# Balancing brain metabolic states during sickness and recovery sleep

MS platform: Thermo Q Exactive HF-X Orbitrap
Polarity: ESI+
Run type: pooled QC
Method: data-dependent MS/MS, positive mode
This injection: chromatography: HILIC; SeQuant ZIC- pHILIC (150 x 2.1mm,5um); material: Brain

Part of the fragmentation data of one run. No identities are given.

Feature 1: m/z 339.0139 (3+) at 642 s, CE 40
127.0389 (2), 158.9511 (3), 176.9614 (100), 229.6882 (3), 229.7123 (3), 258.9214 (2), 304.2876 (2), 339.0112 (8), 906.3577 (2)

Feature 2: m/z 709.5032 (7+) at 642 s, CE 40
655.5443 (72), 655.7485 (30), 655.9457 (99), 657.9412 (33), 661.1401 (28), 661.3459 (82), 695.0684 (26), 707.3659 (57), 807.4238 (32), 807.8994 (30), 810.4100 (100), 810.5804 (93), 810.7437 (71), 810.9108 (47), 830.8926 (50), 831.4031 (57), 1051.0059 (28)

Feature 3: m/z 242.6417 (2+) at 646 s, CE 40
58.0653 (30), 74.0235 (10), 82.0650 (41), 84.0807 (64), 88.0391 (51), 98.0781 (15), 98.9840 (37), 116.0338 (12), 127.0385 (10), 128.0457 (15), 128.0704 (100), 128.1062 (12), 134.0448 (21), 137.0424 (11), 145.0967 (50), 153.6121 (19), 185.1296 (35), 195.1495 (12), 227.3554 (27), 227.3827 (11), 233.6371 (11), 234.1285 (12), 240.1708 (38), 242.6417 (97), 304.2933 (13), 306.2167 (39), 351.2388 (19), 369.2491 (21)

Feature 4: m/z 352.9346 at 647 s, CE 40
98.9841 (15), 158.9606 (53), 176.9711 (100)

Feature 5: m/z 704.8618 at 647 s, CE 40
98.9840 (10), 158.9606 (29), 176.9710 (100), 352.9345 (44)

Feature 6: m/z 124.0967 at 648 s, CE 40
83.0603 (100), 89.0598 (7), 96.0445 (11), 107.0602 (27)

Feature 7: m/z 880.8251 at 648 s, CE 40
98.9840 (7), 158.9605 (22), 176.9710 (100), 352.9346 (38)

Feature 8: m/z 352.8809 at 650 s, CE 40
98.9840 (18), 158.9605 (53), 176.9711 (100)

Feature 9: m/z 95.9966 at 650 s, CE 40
96.0443 (67), 96.0808 (100)

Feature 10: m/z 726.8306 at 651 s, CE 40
198.9524 (5), 216.9513 (5), 234.9605 (7), 276.9269 (14), 278.9072 (3), 294.9388 (7), 296.9160 (4), 304.2863 (6), 338.8827 (3), 356.8933 (40), 374.9043 (100), 392.8560 (3), 392.9148 (68), 550.8693 (25)

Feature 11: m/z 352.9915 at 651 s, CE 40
98.9841 (14), 158.9606 (47), 176.9711 (100)

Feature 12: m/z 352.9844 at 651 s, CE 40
98.9841 (15), 158.9606 (47), 176.9711 (100)
